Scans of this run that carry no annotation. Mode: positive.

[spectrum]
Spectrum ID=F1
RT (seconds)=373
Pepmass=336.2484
m/e  Abund
81.0732  0.22
95.0886  0.20
105.0346  1.00
105.0724  0.19
149.0625  0.82
150.0689  0.19
151.0666  0.21
179.0024  0.18
197.0171  0.41
215.0272  0.63
229.0800  0.19
231.0905  0.22
243.0960  0.18
245.0748  0.17
247.0970  0.18
267.0630  0.23
319.2036  0.24

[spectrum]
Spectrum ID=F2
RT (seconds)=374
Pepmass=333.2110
m/e  Abund
105.0351  0.30
106.0381  0.01
149.0621  1.00
150.0642  0.14
197.0156  0.02
215.0259  0.03
229.0773  0.02
233.0761  0.03
247.0869  0.03
261.1084  0.01
265.0824  0.01
279.2360  0.02
285.0696  0.02
333.2114  0.03

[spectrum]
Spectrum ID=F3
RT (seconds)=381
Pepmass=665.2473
m/e  Abund
227.1358  0.01
247.0907  0.02
335.2265  0.02
337.1121  0.65
337.2079  0.01
337.2418  0.03
338.1144  0.15
338.2447  0.01
339.1185  0.02
349.1779  0.02
351.1264  1.00
351.2194  0.02
352.1317  0.24
353.1344  0.04
353.2045  0.02
367.1903  0.02
369.2019  0.03
371.2187  0.07
372.2156  0.01
389.2303  0.02
391.2379  0.01
511.1855  0.01
525.1846  0.01
662.4405  0.01
663.3718  0.02
663.4292  0.03

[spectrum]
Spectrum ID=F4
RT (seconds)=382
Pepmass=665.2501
m/e  Abund
227.1374  0.01
229.0776  0.01
233.0768  0.02
247.0903  0.02
333.2080  0.02
335.2265  0.03
337.0390  0.01
337.1110  0.69
337.2077  0.02
337.2426  0.03
338.1153  0.15
339.1180  0.02
349.2061  0.03
351.0125  0.01
351.1263  1.00
351.2237  0.02
351.2581  0.03
352.1296  0.22
353.1352  0.02
353.2130  0.06
355.1917  0.01
365.1378  0.01
367.1861  0.03
369.2062  0.05
371.2154  0.07
372.2217  0.03
385.1963  0.02
389.2283  0.03
390.2223  0.01
622.0449  0.02
662.4027  0.01
663.3714  0.04
663.4396  0.07

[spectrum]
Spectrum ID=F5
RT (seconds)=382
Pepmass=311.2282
m/e  Abund
93.0743  0.02
95.0865  0.04
105.0346  0.10
105.0701  0.02
107.0914  0.02
109.0683  0.03
109.1019  0.04
121.1046  0.04
123.0459  0.14
123.0825  0.02
131.0890  0.03
149.0632  0.42
149.1322  0.03
151.0801  0.03
151.1141  0.02
165.1316  0.02
179.1087  0.06
193.1262  1.00
194.1298  0.16
195.1352  0.03
207.1400  0.02
263.2059  0.03
275.2029  0.02
291.2044  0.03
293.2188  0.11

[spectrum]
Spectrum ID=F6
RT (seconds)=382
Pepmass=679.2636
m/e  Abund
123.0517  0.02
243.1012  0.01
333.1727  0.01
334.2168  0.02
335.2069  0.01
337.1110  0.47
337.2458  0.03
338.1117  0.11
339.1155  0.02
351.1271  0.20
351.1926  0.04
352.1327  0.03
353.1999  0.02
363.1359  0.02
365.1426  1.00
365.2350  0.03
366.1468  0.29
367.1483  0.03
367.2219  0.02
369.2042  0.05
370.2071  0.03
371.2210  0.02
385.1866  0.01
391.2546  0.03
392.2502  0.02
407.2136  0.02
676.3680  0.02
676.4086  0.02
677.3668  0.09
677.3959  0.08
677.4296  0.08

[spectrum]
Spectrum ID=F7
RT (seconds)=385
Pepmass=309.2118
m/e  Abund
83.0903  0.02
91.0577  0.03
95.0509  0.03
95.0875  0.03
105.0344  0.07
107.0497  0.02
107.0862  0.02
109.0299  0.03
109.1020  0.03
113.0524  0.02
119.0886  0.02
123.0471  0.05
125.0942  0.02
135.0837  0.02
147.1218  0.02
149.0668  0.03
151.1142  0.03
153.1301  0.02
163.0804  0.03
165.0942  1.00
165.1321  0.02
166.0968  0.12
167.1083  0.02
177.1307  0.02
179.1090  0.15
180.1103  0.02
181.1248  0.03
191.1460  0.02
193.1247  0.35
194.1292  0.02
205.1620  0.02
207.1433  0.02
245.1917  0.07
247.2091  0.02
263.2053  0.08
291.2026  0.04

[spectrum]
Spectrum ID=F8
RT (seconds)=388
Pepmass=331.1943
m/e  Abund
105.0377  0.24
119.0563  0.04
149.0627  1.00
150.0667  0.12
163.0811  0.05
331.1944  0.07

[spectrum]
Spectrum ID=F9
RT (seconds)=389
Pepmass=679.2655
m/e  Abund
127.1128  0.02
227.1332  0.02
317.2199  0.02
323.1982  0.02
335.2284  0.02
337.1109  0.70
337.2399  0.03
338.1147  0.12
339.1206  0.02
351.1277  0.03
351.1869  0.02
361.2373  0.03
362.2504  0.02
363.2224  0.05
365.1428  1.00
365.2390  0.02
365.2731  0.03
366.1456  0.26
367.1514  0.05
369.2067  0.03
391.2517  0.02
676.3679  0.02
676.4370  0.03
677.3578  0.05
677.3954  0.07
677.4391  0.06

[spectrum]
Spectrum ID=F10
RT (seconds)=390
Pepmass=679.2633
m/e  Abund
333.2150  0.02
335.1882  0.02
335.2286  0.04
337.1118  0.55
338.1149  0.09
339.1191  0.02
361.2399  0.03
362.2513  0.02
363.2198  0.05
365.1427  1.00
365.2384  0.02
365.2833  0.02
366.0903  0.01
366.1467  0.25
367.1469  0.03
675.4115  0.02
676.4131  0.03
677.3322  0.02
677.3825  0.06
677.4379  0.08

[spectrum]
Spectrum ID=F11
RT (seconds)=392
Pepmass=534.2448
m/e  Abund
105.0356  0.25
123.1207  0.05
125.0972  0.09
149.0627  1.00
150.0684  0.09
163.0761  0.12
193.0898  0.09
227.1338  0.06
351.1464  0.07
362.1362  0.30
503.1463  0.25
504.1506  0.14
531.3127  0.11
531.3721  0.43
532.3654  0.14

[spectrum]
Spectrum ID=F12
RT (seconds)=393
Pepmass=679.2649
m/e  Abund
335.1986  0.07
336.2002  0.01
337.1111  1.00
337.2410  0.02
338.1150  0.20
339.1162  0.02
353.2069  0.04
365.1433  0.71
366.1467  0.16
367.1470  0.02
659.3393  0.03
660.3423  0.01
677.3513  0.03

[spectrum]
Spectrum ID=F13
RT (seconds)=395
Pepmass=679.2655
m/e  Abund
335.1993  0.03
335.2251  0.04
336.2310  0.01
337.1111  1.00
337.2433  0.01
338.1158  0.19
339.1174  0.03
353.2069  0.02
365.1437  0.67
366.1464  0.17
367.1517  0.02
677.3497  0.01

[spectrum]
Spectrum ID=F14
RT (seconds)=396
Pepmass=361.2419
m/e  Abund
95.0520  0.03
105.0363  0.79
106.0392  0.10
163.0785  1.00
164.0829  0.13
179.0062  0.04
197.0155  0.06
215.0273  0.06
361.2423  0.06

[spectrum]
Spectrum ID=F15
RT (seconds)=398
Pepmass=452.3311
m/e  Abund
89.0610  0.17
101.0990  0.12
107.0714  0.10
111.0458  0.08
133.0991  0.11
145.0990  0.08
145.1280  0.27
146.1291  0.08
155.0742  1.00
156.0757  0.20
157.0885  0.21
163.1349  0.36
164.1368  0.08
173.0839  0.29
217.1093  0.23
255.1620  0.12
261.1437  0.14
291.1700  0.08
295.0788  0.10
317.2045  0.23
331.1573  0.15
449.2656  0.33
450.2680  0.17
450.3080  0.16

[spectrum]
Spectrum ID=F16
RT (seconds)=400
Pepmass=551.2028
m/e  Abund
105.0361  0.10
149.0627  1.00
150.0665  0.13
163.0793  0.01
193.0896  0.06
548.3871  0.03
549.3522  0.03

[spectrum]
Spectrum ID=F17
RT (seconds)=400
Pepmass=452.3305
m/e  Abund
105.0355  0.42
133.1029  0.24
145.1246  0.40
149.0637  0.35
155.0716  1.00
157.0901  0.21
161.1009  0.22
163.0803  0.30
163.1387  0.37
331.1619  0.38
449.2666  0.36
449.2978  0.41
450.2975  0.19

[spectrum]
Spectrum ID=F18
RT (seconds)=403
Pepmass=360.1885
m/e  Abund
95.0513  0.02
105.0363  0.86
106.0397  0.06
160.9942  0.02
163.0789  1.00
164.0820  0.09
179.0063  0.04
197.0168  0.08
215.0271  0.10
233.0393  0.01
319.0572  0.01

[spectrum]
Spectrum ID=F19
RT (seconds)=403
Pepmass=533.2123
m/e  Abund
105.0363  0.85
106.0404  0.06
149.0620  0.04
160.9952  0.02
163.0789  1.00
164.0821  0.12
179.0058  0.04
197.0162  0.10
209.0686  0.04
215.0270  0.13
240.0949  0.06
249.0995  0.03
255.0595  0.02
295.0921  0.03
301.1158  0.38
302.1187  0.03
313.1032  0.05
319.0560  0.04
341.0770  0.04
359.0884  0.05
362.1357  0.98
363.1378  0.13
364.1302  0.03
381.1095  0.15
382.1115  0.04
399.1200  0.57
400.1247  0.13
401.1249  0.03
403.1115  0.02
503.1486  0.99
504.1531  0.31
505.1532  0.06
507.1444  0.02
521.1587  0.36
522.1611  0.12
523.1636  0.03

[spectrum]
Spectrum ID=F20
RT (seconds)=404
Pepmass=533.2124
m/e  Abund
95.0520  0.01
105.0361  0.87
106.0395  0.07
149.0639  0.08
160.9946  0.02
163.0791  1.00
164.0825  0.11
179.0046  0.06
197.0166  0.11
209.0704  0.04
215.0269  0.14
240.0962  0.05
249.1018  0.04
295.0905  0.03
301.1155  0.34
302.1186  0.03
313.1046  0.03
319.0555  0.04
341.0799  0.04
359.0883  0.04
362.1352  0.89
363.1376  0.10
364.1298  0.02
381.1107  0.15
382.1150  0.03
399.1209  0.59
400.1243  0.13
401.1249  0.02
503.1494  0.91
504.1523  0.26
505.1528  0.05
507.1404  0.02
521.1594  0.30
522.1631  0.08
523.1638  0.02
531.3674  0.02

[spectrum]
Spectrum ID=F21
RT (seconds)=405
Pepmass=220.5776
m/e  Abund
77.0432  0.08
95.0524  0.13
105.0362  0.89
106.0398  0.07
117.0037  0.07
132.9781  0.04
148.9892  0.05
150.9881  0.22
153.9979  0.06
160.9952  0.11
163.0785  0.05
168.9950  0.08
170.0039  0.04
179.0046  0.29
194.9784  0.04
197.0155  0.45
198.0202  0.05
202.0227  0.04
212.9928  0.04
215.0270  1.00
216.0284  0.06

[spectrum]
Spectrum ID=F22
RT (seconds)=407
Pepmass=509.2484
m/e  Abund
105.0361  0.68
106.0409  0.05
109.1051  0.02
160.9926  0.03
163.0789  0.90
164.0814  0.12
179.0079  0.04
197.0173  0.07
209.0713  0.05
215.0278  0.18
218.0774  0.03
240.0978  0.05
249.1001  0.07
261.0847  0.06
295.0923  0.04
301.0491  0.03
301.1153  0.39
310.1206  0.03
313.1068  0.05
319.0556  0.09
320.0577  0.04
359.0834  0.02
362.1359  1.00
363.1364  0.09
381.1111  0.15
382.1151  0.03
399.1212  0.67
400.0844  0.02
400.1255  0.15
401.1228  0.03
503.0655  0.03
503.1497  0.89
504.1508  0.27
505.1587  0.03
507.1428  0.02
507.3380  0.03

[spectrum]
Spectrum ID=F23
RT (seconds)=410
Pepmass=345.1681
m/e  Abund
95.0520  0.02
105.0362  1.00
106.0398  0.08
163.0789  0.98
164.0821  0.12
165.0853  0.01

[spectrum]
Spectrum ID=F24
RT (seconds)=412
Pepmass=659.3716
m/e  Abund
102.0710  0.01
124.0827  0.02
133.0894  0.04
163.0780  0.01
165.0939  0.02
177.1171  0.02
243.1034  0.01
247.2133  0.02
291.2410  0.01
317.2137  0.04
319.2311  0.01
337.2118  0.01
365.1437  1.00
366.1467  0.20
367.1504  0.03
495.2658  0.01
657.4008  0.01

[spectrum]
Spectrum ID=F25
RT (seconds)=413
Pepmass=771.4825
m/e  Abund
89.0622  0.04
102.0703  0.02
117.0938  0.01
121.0687  0.02
124.0826  0.02
131.0733  0.01
133.0888  0.11
135.0835  0.01
144.0805  0.04
146.0969  0.02
147.0834  0.01
149.0985  0.01
155.1037  0.02
165.0952  0.02
166.0937  0.03
175.1008  0.01
177.1163  0.06
188.1086  0.03
199.1294  0.01
210.1226  0.02
221.1440  0.02
232.1341  0.01
247.2106  0.06
248.2126  0.01
291.2388  0.06
292.2410  0.01
335.2661  0.01
363.1859  0.01
407.2126  0.02
427.1174  0.02
451.2400  0.02
495.2678  0.02
768.4683  0.05
768.9750  0.06
769.4803  0.05
771.4762  1.00

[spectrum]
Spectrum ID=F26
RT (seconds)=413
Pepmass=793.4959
m/e  Abund
87.0464  0.01
89.0627  0.04
102.0714  0.01
121.0678  0.02
124.0837  0.02
131.0720  0.01
133.0881  0.10
144.0805  0.03
146.0982  0.01
147.0835  0.02
165.0962  0.01
166.0940  0.04
177.1160  0.04
188.1078  0.02
209.1218  0.01
210.1255  0.01
221.1435  0.02
232.1347  0.01
247.2104  0.06
248.2108  0.01
289.1938  0.01
291.2377  0.04
292.2440  0.01
311.2089  0.01
333.2201  0.01
335.2660  0.01
365.1430  0.02
407.2131  0.02
451.2440  0.03
452.2472  0.01
495.2685  0.02
539.2889  0.01
790.4807  0.05
790.9863  0.06
791.5037  0.04
793.4907  1.00

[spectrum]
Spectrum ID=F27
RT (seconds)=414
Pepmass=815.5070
m/e  Abund
89.0626  0.03
102.0696  0.01
121.0673  0.02
124.0849  0.02
131.0723  0.01
133.0886  0.08
134.0918  0.01
144.0798  0.04
146.0973  0.01
147.0827  0.01
155.1020  0.01
165.0932  0.01
166.0950  0.03
175.0984  0.01
177.1164  0.05
188.1078  0.03
209.1219  0.01
210.1228  0.01
221.1447  0.02
232.1353  0.01
247.2099  0.05
248.2162  0.01
289.1924  0.01
291.2383  0.06
292.2410  0.01
333.2236  0.01
363.1870  0.01
365.1447  0.01
407.2145  0.03
451.2377  0.02
495.2640  0.01
539.2895  0.01
812.4953  0.04
813.0092  0.07
813.5065  0.04
815.5037  1.00

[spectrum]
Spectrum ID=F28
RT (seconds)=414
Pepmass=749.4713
m/e  Abund
87.0468  0.01
89.0622  0.04
102.0705  0.02
121.0672  0.02
124.0834  0.02
133.0892  0.09
134.0922  0.01
144.0798  0.04
146.0961  0.01
147.0835  0.02
155.1029  0.01
165.0949  0.02
166.0947  0.03
175.1003  0.01
177.1169  0.05
188.1071  0.01
210.1198  0.01
218.1263  0.01
221.1451  0.02
232.1344  0.01
247.2124  0.06
248.2158  0.02
291.2388  0.05
292.2428  0.01
363.1868  0.01
365.1469  0.01
407.2144  0.02
451.2395  0.02
495.2709  0.02
539.3015  0.01
707.3051  0.02
708.3069  0.01
746.4587  0.05
746.9647  0.05
747.4658  0.04
749.4659  1.00

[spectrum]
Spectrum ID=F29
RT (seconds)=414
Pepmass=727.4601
m/e  Abund
89.0629  0.05
102.0706  0.01
117.0945  0.01
121.0681  0.02
124.0841  0.02
133.0888  0.08
134.0919  0.01
144.0800  0.03
146.0976  0.01
147.0841  0.02
155.1036  0.02
165.0941  0.01
166.0936  0.04
175.1001  0.01
177.1167  0.05
178.1190  0.01
188.1080  0.01
199.1322  0.01
210.1229  0.01
221.1445  0.02
232.1357  0.01
247.2124  0.06
248.2154  0.01
254.1522  0.01
291.2393  0.05
292.2439  0.01
365.1435  0.01
366.1484  0.01
407.2140  0.02
451.2406  0.03
495.2676  0.02
539.2969  0.01
724.4413  0.06
724.9467  0.06
725.4551  0.03
727.4517  1.00

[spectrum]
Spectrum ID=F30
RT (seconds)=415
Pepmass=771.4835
m/e  Abund
87.0471  0.01
89.0628  0.04
102.0699  0.01
121.0689  0.01
124.0827  0.02
131.0744  0.01
133.0893  0.10
144.0808  0.05
146.0990  0.01
147.0837  0.01
155.1031  0.01
165.0945  0.02
166.0953  0.04
177.1168  0.05
188.1060  0.02
210.1214  0.01
221.1452  0.02
232.1382  0.01
247.2117  0.07
248.2133  0.02
289.1953  0.01
291.2395  0.05
292.2430  0.01
333.2229  0.01
363.1846  0.01
365.1427  0.01
407.2133  0.03
427.1183  0.01
451.2438  0.03
452.2441  0.01
495.2681  0.02
539.2944  0.01
768.4698  0.05
768.9764  0.05
769.4980  0.03
771.4790  1.00

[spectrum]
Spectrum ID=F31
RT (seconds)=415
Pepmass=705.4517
m/e  Abund
133.0894  0.02
163.0796  0.03
243.1048  0.01
247.2116  0.01
365.1452  1.00
366.1485  0.19
367.1506  0.02

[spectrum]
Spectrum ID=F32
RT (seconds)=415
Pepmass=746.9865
m/e  Abund
85.1049  0.07
89.0631  0.36
102.0712  0.10
117.0939  0.08
121.0681  0.21
124.0839  0.15
131.0743  0.11
133.0892  1.00
144.0806  0.40
146.0956  0.10
147.0839  0.10
149.0996  0.08
155.1050  0.12
165.0939  0.16
166.0943  0.27
177.1161  0.59
178.1185  0.08
188.1078  0.18
209.1227  0.12
210.1208  0.09
221.1436  0.12
247.2125  0.68
248.2156  0.13
254.1481  0.07
291.2396  0.56
292.2435  0.14
311.2120  0.08
335.2677  0.08
363.1864  0.08
365.1436  0.08
407.2132  0.24
451.2402  0.24
483.3798  0.09
495.2673  0.23
707.3087  0.13
745.4457  0.10

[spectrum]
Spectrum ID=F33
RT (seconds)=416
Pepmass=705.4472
m/e  Abund
89.0629  0.02
121.0685  0.01
133.0897  0.04
144.0810  0.02
163.0801  0.02
166.0950  0.01
177.1172  0.02
243.1064  0.01
247.2128  0.03
291.2390  0.02
337.2144  0.01
365.1466  1.00
366.1504  0.18
367.1524  0.02
451.2436  0.01
702.4318  0.03
702.9384  0.02
703.4360  0.01
705.4416  0.49

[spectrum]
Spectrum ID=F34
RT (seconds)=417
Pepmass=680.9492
m/e  Abund
89.0633  0.08
102.0706  0.03
121.0682  0.06
124.0841  0.04
133.0898  0.21
144.0807  0.09
147.0850  0.04
149.0993  0.03
155.1033  0.03
165.0964  0.04
166.0958  0.06
175.1013  0.03
177.1186  0.10
188.1090  0.06
221.1446  0.04
247.2129  0.18
248.2148  0.03
291.2391  0.10
337.1147  0.35
337.2174  0.03
338.1168  0.07
341.2766  0.12
342.2812  0.02
363.1907  0.02
365.1475  1.00
366.1497  0.21
367.1550  0.03
407.2164  0.05
451.2436  0.07
452.2455  0.02
495.2695  0.04
539.3027  0.02
677.4596  0.06
678.4627  0.04

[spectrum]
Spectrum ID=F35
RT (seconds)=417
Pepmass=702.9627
m/e  Abund
89.0632  0.10
102.0709  0.05
117.0952  0.03
121.0681  0.08
124.0838  0.05
131.0732  0.03
133.0895  0.27
135.0837  0.03
144.0807  0.12
146.0991  0.03
147.0862  0.05
149.0992  0.04
155.1054  0.03
163.0795  0.06
165.0955  0.06
166.0958  0.10
177.1187  0.16
188.1084  0.05
210.1214  0.03
221.1436  0.05
232.1368  0.03
247.2131  0.19
248.2171  0.03
273.2300  0.03
291.2413  0.16
292.2461  0.04
337.2146  0.08
363.1868  0.02
365.1468  1.00
366.1489  0.07
407.2169  0.08
451.2423  0.08
495.2705  0.07
539.3032  0.03
645.4046  0.02
663.4088  0.03

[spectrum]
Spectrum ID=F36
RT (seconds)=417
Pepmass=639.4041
m/e  Abund
80.0574  0.01
85.1036  0.01
89.0633  0.03
102.0717  0.01
121.0679  0.03
124.0838  0.01
133.0900  0.06
144.0813  0.03
147.0848  0.01
149.1005  0.01
155.1028  0.01
165.0959  0.01
166.0936  0.01
177.1177  0.03
188.1075  0.01
221.1457  0.01
247.2128  0.04
248.2162  0.01
291.2390  0.02
337.2162  0.01
363.1863  0.01
365.1472  0.02
407.2152  0.02
451.2435  0.02
452.2468  0.01
495.2701  0.01
636.3913  0.08
636.8927  0.05
637.3923  0.03
637.8982  0.01
639.4000  1.00

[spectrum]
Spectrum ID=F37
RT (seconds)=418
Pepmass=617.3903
m/e  Abund
89.0631  0.03
102.0710  0.01
121.0686  0.02
124.0844  0.01
133.0900  0.06
144.0808  0.02
146.0975  0.01
147.0880  0.01
165.0959  0.01
166.0947  0.02
177.1180  0.03
188.1093  0.01
247.2133  0.04
289.9515  0.01
291.2408  0.03
319.2333  0.03
321.2496  0.01
331.9655  0.01
337.1117  0.01
351.9706  0.01
393.9836  0.03
407.2154  0.02
413.9872  0.02
415.9851  0.01
451.2423  0.02
456.0015  0.02
476.0078  0.03
478.0024  0.05
495.2683  0.01
540.0208  0.12
558.0330  0.04
614.3784  0.08
614.8793  0.06
615.3808  0.03
615.8828  0.01
617.3865  1.00

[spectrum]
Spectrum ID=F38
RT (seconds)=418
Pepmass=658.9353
m/e  Abund
80.0588  0.05
89.0627  0.21
102.0707  0.08
121.0687  0.13
124.0837  0.07
131.0746  0.05
133.0899  0.70
144.0816  0.20
146.0982  0.05
147.0831  0.09
149.1007  0.06
163.1174  0.05
165.0957  0.16
166.0951  0.19
177.1168  0.27
188.1106  0.08
210.1254  0.07
221.1460  0.10
247.2123  0.34
248.2154  0.05
291.2407  0.20
363.1892  0.05
365.1469  1.00
366.1505  0.11
407.2143  0.15
451.2415  0.19
452.2485  0.08
495.2742  0.09
539.2953  0.06
657.3959  0.05

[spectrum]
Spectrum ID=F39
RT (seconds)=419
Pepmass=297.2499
m/e  Abund
67.0587  0.08
69.0727  0.04
79.0570  0.07
81.0365  0.03
81.0724  0.20
91.0578  0.03
93.0727  0.10
95.0523  0.04
95.0891  0.30
96.0910  0.05
97.0675  0.04
105.0483  0.03
105.0728  0.04
107.0882  0.12
109.1049  0.21
119.0878  0.05
121.1049  0.06
123.1200  0.07
125.1006  0.03
131.0885  0.05
133.1035  0.06
135.1211  0.17
137.1372  0.04
145.1038  0.05
147.1194  0.03
149.1353  0.05
153.1334  0.06
155.1473  0.21
159.1221  0.04
169.1268  1.00
169.1627  0.04
170.1293  0.12
181.1638  0.05
251.2433  0.03
261.2304  0.04
279.2410  0.09

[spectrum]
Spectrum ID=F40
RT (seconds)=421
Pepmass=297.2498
m/e  Abund
67.0585  0.05
79.0576  0.07
81.0733  0.23
83.0885  0.05
93.0723  0.12
95.0884  0.40
107.0891  0.11
109.1047  0.27
113.0619  0.04
119.0896  0.04
121.1035  0.11
123.1203  0.07
127.1170  0.07
131.0886  0.05
133.1042  0.05
135.1217  0.17
137.1016  0.03
137.1368  0.09
145.1035  0.03
147.1218  0.03
149.1366  0.07
153.1311  0.07
155.1472  0.28
156.1476  0.03
159.1224  0.03
167.1461  0.03
169.1263  1.00
169.1627  0.05
170.1280  0.12
181.1640  0.06
183.1436  0.05
233.2322  0.03
251.2425  0.07
261.2213  0.03
279.2389  0.08
280.2404  0.03

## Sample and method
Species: Homo sapiens
MS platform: maXis
Preparation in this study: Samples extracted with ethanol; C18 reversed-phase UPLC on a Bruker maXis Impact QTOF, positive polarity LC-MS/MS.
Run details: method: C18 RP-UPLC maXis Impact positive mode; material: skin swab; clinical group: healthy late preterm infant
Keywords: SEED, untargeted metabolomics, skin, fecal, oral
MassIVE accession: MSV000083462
